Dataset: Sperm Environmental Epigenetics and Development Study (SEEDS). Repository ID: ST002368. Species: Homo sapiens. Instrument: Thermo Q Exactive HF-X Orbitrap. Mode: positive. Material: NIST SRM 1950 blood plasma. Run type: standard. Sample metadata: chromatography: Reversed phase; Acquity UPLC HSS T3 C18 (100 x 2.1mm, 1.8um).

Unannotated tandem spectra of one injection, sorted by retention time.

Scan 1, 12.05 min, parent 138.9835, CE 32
78.236 999

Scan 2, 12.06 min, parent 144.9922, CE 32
56.965 22
84.960 999
86.943 25
88.076 33
98.987 88
99.044 60
100.958 32
102.970 88
116.997 44
143.117 30

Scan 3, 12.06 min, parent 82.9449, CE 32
55.055 999
56.050 251

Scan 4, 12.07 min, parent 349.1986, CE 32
56.764 14
67.407 14
115.263 15
180.402 17
335.846 21
349.194 999

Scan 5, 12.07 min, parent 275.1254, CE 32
51.940 10
84.960 60
88.075 15
138.057 11
188.878 12
189.888 11
190.895 15
206.888 22
215.094 12
218.868 20
220.880 28
222.883 17
229.072 32
233.101 17
243.094 12
246.852 20
260.897 23
275.123 999

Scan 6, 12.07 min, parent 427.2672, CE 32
75.219 21
134.229 26
427.267 999

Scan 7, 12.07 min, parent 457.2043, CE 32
80.948 480
132.162 357
137.057 999
188.169 389

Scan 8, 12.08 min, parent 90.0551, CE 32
57.935 22
58.066 21
70.065 40
72.081 999

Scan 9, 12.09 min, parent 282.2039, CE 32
250.178 999
253.882 22
282.205 627

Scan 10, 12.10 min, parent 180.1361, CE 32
69.934 21
70.942 27
84.960 999
87.945 23
88.952 75
100.953 63
102.970 138
105.955 24
116.986 130
117.956 21
120.980 30
134.996 80
145.967 47
149.025 39
163.039 28
163.978 25

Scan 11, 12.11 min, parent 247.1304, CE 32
84.960 168
152.995 30
158.927 154
171.008 147
176.934 35
183.911 77
184.910 189
185.024 33
186.927 80
189.016 123
191.069 42
200.947 84
201.016 129
201.079 77
202.924 45
203.031 124
204.935 71
214.918 57
214.959 49
215.028 46
218.955 87
219.027 303
219.090 387
232.927 229
233.043 270
233.098 40
237.098 95
247.129 999

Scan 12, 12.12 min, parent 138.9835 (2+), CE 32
99.455 979
107.506 999
119.276 925
166.595 774

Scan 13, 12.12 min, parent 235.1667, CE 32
71.049 261
84.960 863
100.992 373
102.970 284
106.964 453
140.896 397
145.017 301
158.907 292
163.030 471
188.916 451
189.044 961
189.129 320
202.895 365
206.929 559
207.054 999
220.906 373
221.031 506

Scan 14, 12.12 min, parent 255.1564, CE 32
80.948 155
84.960 999
99.079 83
102.973 76
139.072 299
164.990 159
168.926 82
186.935 120
190.969 106
194.999 207
196.920 170
196.957 126
198.928 105
208.979 290
211.026 83
212.947 109
213.010 393
214.931 88
222.994 437
223.064 158
223.134 112
225.045 182
226.984 120
227.027 173
237.142 79
240.946 337
241.039 251
241.953 110

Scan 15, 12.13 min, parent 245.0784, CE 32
55.934 125
70.065 146
84.959 339
183.913 999
183.946 204
198.969 170
199.023 260
199.943 384
201.023 424
201.923 371
202.870 222
203.881 297
203.936 164
212.941 141
213.037 260
213.956 300
217.033 167
217.954 507
218.868 469
220.885 453
231.041 489
231.968 155

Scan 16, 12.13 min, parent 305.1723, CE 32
51.940 142
67.935 209
84.959 99
96.937 62
102.948 54
200.858 53
201.866 195
202.874 554
203.878 157
216.889 101
217.858 87
218.868 999
219.874 279
220.884 950
221.889 64
230.868 92
234.900 112
273.109 68
276.852 120
290.963 255
291.936 60

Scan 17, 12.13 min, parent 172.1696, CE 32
80.945 75
96.963 101
98.955 35
112.970 40
115.971 21
116.107 34
116.966 78
129.986 35
130.159 31
130.982 111
140.952 28
141.002 38
144.997 59
156.997 69
158.017 327
158.964 24
159.013 999
159.985 26
172.170 287

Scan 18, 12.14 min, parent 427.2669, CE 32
427.267 999

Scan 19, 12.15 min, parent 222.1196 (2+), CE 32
50.918 25
53.479 23
65.877 25
84.960 82
93.070 28
158.061 53
176.008 34
204.608 33
207.033 58
209.018 37
222.116 115
225.043 999
227.023 105
256.433 27
385.363 31

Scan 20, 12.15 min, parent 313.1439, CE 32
71.086 34
81.071 37
84.959 33
91.054 390
149.023 214
202.871 54
220.880 65
265.015 54
281.052 183
283.033 170
285.153 42
296.955 100
297.045 65
299.061 999
299.118 42
302.812 34

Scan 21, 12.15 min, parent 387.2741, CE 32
81.070 398
93.070 347
113.096 423
121.102 419
139.112 421
165.131 365
209.227 476
277.216 940
295.227 999
387.270 618

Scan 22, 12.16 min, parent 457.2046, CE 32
121.062 482
123.041 770
137.057 999

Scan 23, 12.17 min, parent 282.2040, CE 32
250.178 999
253.880 26
282.206 639

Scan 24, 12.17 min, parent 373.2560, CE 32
122.840 13
148.815 12
297.696 11
373.257 999

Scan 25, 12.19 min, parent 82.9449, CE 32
55.055 999
56.050 335
82.945 111

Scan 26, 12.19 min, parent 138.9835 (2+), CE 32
73.965 925
80.726 842
90.041 999
164.105 871

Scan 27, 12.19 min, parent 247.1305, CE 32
72.937 74
84.960 257
158.929 250
171.007 250
182.940 60
183.912 148
184.913 256
186.926 145
189.017 273
200.948 145
201.015 291
202.923 69
203.034 199
204.933 109
212.040 212
214.917 84
214.960 96
215.031 123
215.093 67
218.955 166
219.026 562
219.091 239
232.927 359
232.974 75
233.042 505
247.127 999

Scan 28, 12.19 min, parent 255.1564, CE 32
80.948 186
84.960 999
139.073 293
164.989 231
168.925 118
190.968 121
195.000 233
196.921 270
196.957 119
198.930 154
208.981 308
211.026 115
212.945 125
213.010 417
214.930 141
222.994 475
223.067 153
223.129 322
225.042 192
226.983 134
227.026 198
227.097 128
231.021 114
240.939 463
241.000 250
241.041 283
241.950 180
255.156 611

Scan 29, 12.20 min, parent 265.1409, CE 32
80.946 195
84.959 550
108.896 202
125.050 180
146.973 204
172.969 211
176.900 251
190.983 244
199.044 196
202.982 667
220.995 999
221.147 811
227.948 483
233.000 337
237.906 455
250.895 240
251.006 387

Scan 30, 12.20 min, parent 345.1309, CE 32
84.960 25
127.149 17
202.873 43
203.031 52
213.083 18
218.869 17
220.881 21
255.126 40
278.940 42
281.108 20
296.954 91
299.115 50
314.963 36
345.129 999

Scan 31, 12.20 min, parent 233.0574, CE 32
56.965 61
84.960 210
99.080 101
100.991 89
102.971 20
115.008 31
127.007 28
145.017 32
155.038 284
156.991 32
171.006 64
173.049 809
175.003 52
183.033 58
187.001 78
187.065 22
189.016 122
191.059 165
201.045 999
205.011 179
205.077 26
219.021 323
219.063 50

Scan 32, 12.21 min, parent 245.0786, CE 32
72.937 131
84.960 566
86.080 108
100.950 115
102.948 144
113.035 129
133.096 131
183.912 999
198.973 133
199.023 156
199.945 251
201.022 461
201.922 397
202.874 260
203.881 282
203.939 168
212.944 143
213.040 237
213.959 263
217.031 253
217.859 113
217.954 480
218.870 613
220.884 389
231.039 614
231.971 192

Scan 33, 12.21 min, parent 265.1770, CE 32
84.958 624
96.937 189
104.035 183
128.008 183
146.973 266
176.898 323
188.968 255
190.981 189
202.982 544
207.133 200
208.882 281
212.770 172
219.890 185
220.996 999
221.149 484
227.947 433
232.990 540
237.905 611
251.000 547
251.919 247

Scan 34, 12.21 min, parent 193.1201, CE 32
56.942 67
56.965 100
72.937 186
74.954 49
84.930 56
84.960 999
86.954 40
90.948 117
102.948 55
102.970 70
104.964 77
115.007 140
116.962 229
118.944 51
128.957 122
132.958 383
133.017 306
145.964 46
146.968 251
147.966 85
150.969 93
151.027 69
160.953 178
161.012 928
164.979 120
175.150 48
178.966 166
179.023 368

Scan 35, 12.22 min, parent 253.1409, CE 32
80.948 114
84.960 718
98.984 157
99.081 85
163.008 141
175.006 160
178.979 111
206.926 160
221.013 85
221.152 334
225.097 142
238.871 109
238.946 349
239.039 235
253.139 999

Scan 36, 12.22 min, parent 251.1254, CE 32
56.965 135
59.049 97
80.948 139
84.960 302
98.984 245
99.080 121
139.071 90
161.011 348
173.012 520
173.042 99
188.969 310
191.022 123
205.050 116
206.978 636
211.762 86
218.980 248
219.019 190
219.058 120
219.098 121
223.064 999
233.904 100
236.990 305
241.074 701

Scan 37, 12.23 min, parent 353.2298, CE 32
73.884 39
185.116 51
321.138 81
353.233 999

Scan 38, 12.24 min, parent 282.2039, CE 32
84.959 29
250.117 22
250.178 999
253.882 23
269.108 22
282.206 586

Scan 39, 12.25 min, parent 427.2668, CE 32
427.267 999

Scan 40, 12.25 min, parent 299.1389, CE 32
84.959 19
212.128 24
225.099 39
239.117 51
240.125 52
254.852 15
257.128 36
265.016 16
271.140 48
281.049 21
283.041 22
285.030 35
285.159 16
299.137 999

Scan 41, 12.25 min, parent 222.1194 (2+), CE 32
84.960 78
131.001 25
173.049 32
185.103 24
207.032 70
209.013 24
213.115 31
225.043 999
225.096 25
227.024 98

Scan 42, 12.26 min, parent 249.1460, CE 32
58.961 206
76.971 155
77.918 57
80.948 176
84.960 188
90.987 105
99.080 221
139.075 116
147.856 75
152.947 129
156.891 311
170.956 324
174.900 350
184.886 177
184.974 95
188.968 592
189.004 82
189.017 69
192.912 203
202.896 854
202.986 485
206.979 277
217.011 112
220.907 999
220.995 295
234.918 97
235.093 90
249.148 700

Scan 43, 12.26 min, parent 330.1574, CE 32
98.985 293
123.089 140
254.099 198
272.105 165
283.109 999
298.133 230
299.142 213
315.884 173
330.161 457

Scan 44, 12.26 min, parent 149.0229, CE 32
69.018 72
84.960 999
149.024 427

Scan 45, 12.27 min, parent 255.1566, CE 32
84.960 31
139.073 8
195.000 10
196.919 8
208.978 10
213.010 9
222.994 9
225.047 7
240.937 11
255.157 999

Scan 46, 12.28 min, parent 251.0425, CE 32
80.948 219
84.959 288
98.984 496
99.080 153
131.002 126
139.072 173
142.999 131
149.026 146
161.010 662
173.011 773
173.042 145
188.969 580
189.002 129
206.980 999
218.978 339
219.018 298
219.057 228
229.739 153
236.991 745

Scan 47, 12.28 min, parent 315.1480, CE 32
80.948 155
84.960 145
165.092 147
225.118 159
243.128 152
269.108 553
283.125 245
287.116 999
301.063 856
301.128 199

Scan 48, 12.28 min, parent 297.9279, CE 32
57.935 197
73.047 127
80.948 102
81.070 83
84.959 168
113.944 108
126.107 83
182.886 104
197.875 139
203.865 203
221.877 94
253.865 999
266.997 158
267.998 121
271.876 258
281.052 200
282.057 109
283.031 231
283.911 322
284.031 367

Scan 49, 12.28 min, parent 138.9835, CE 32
55.100 865
75.476 999

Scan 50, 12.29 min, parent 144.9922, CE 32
56.965 27
84.960 999
88.076 24
98.986 91
99.044 62
100.959 47
102.970 88
116.997 35
127.039 21
143.117 21

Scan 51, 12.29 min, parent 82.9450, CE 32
55.055 999
56.050 386
